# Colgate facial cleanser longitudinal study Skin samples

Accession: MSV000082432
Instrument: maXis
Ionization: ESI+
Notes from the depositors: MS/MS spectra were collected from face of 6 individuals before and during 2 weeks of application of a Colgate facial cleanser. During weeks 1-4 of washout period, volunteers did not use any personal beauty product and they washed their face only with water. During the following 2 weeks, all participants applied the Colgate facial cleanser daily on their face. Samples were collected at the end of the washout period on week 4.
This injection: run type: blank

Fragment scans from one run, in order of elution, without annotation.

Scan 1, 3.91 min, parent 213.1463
MAIN PEAKS [above 20% of base peak]: 213.1453. OTHER PEAKS [below 20%]: 195.1468, 83.0836.

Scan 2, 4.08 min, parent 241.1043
MAIN PEAKS [above 20% of base peak]: 149.1349, 121.0966.

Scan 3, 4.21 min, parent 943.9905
MAIN PEAKS [above 20% of base peak]: 943.9810. OTHER PEAKS [below 20%]: 833.2837, 810.1934, 687.9332, 452.9994, 445.4729, 408.2147, 383.1086, 345.1005, 331.0410.

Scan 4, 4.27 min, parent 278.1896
MAIN PEAKS [above 20% of base peak]: 278.1932. OTHER PEAKS [below 20%]: 258.7963, 234.1278, 233.1300, 205.1001, 193.0840, 191.0826, 167.1031, 155.0789.

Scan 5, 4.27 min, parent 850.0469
MAIN PEAKS [above 20% of base peak]: 809.0030, 808.0076, 248.9181. OTHER PEAKS [below 20%]: 675.9882, 655.9851, 655.1638, 544.9554, 286.9853, 229.9142, 227.9271.

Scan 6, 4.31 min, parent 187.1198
MAIN PEAKS [above 20% of base peak]: 187.1177. OTHER PEAKS [below 20%]: 180.9860, 124.0737, 95.0855.

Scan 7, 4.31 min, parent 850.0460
MAIN PEAKS [above 20% of base peak]: 850.0339, 807.9974, 675.9806. OTHER PEAKS [below 20%]: 831.9015, 808.9913, 695.9705, 543.9753, 366.9283, 245.9404, 227.9237.

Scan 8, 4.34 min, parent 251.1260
MAIN PEAKS [above 20% of base peak]: 209.0822.

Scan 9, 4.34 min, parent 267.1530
MAIN PEAKS [above 20% of base peak]: 235.2030, 223.1295, 217.0199, 209.0725, 207.1025, 164.0803, 152.1174, 85.1027.

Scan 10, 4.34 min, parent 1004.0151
MAIN PEAKS [above 20% of base peak]: 944.9963, 944.0043. OTHER PEAKS [below 20%]: 922.0401, 829.6687, 783.1509, 746.9671, 698.9536, 574.7009, 453.1131, 269.1122.

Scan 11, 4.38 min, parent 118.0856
MAIN PEAKS [above 20% of base peak]: 118.0847. OTHER PEAKS [below 20%]: 115.0562.

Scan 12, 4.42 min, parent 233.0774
MAIN PEAKS [above 20% of base peak]: 233.0752. OTHER PEAKS [below 20%]: 218.0104, 215.1737, 163.0660.
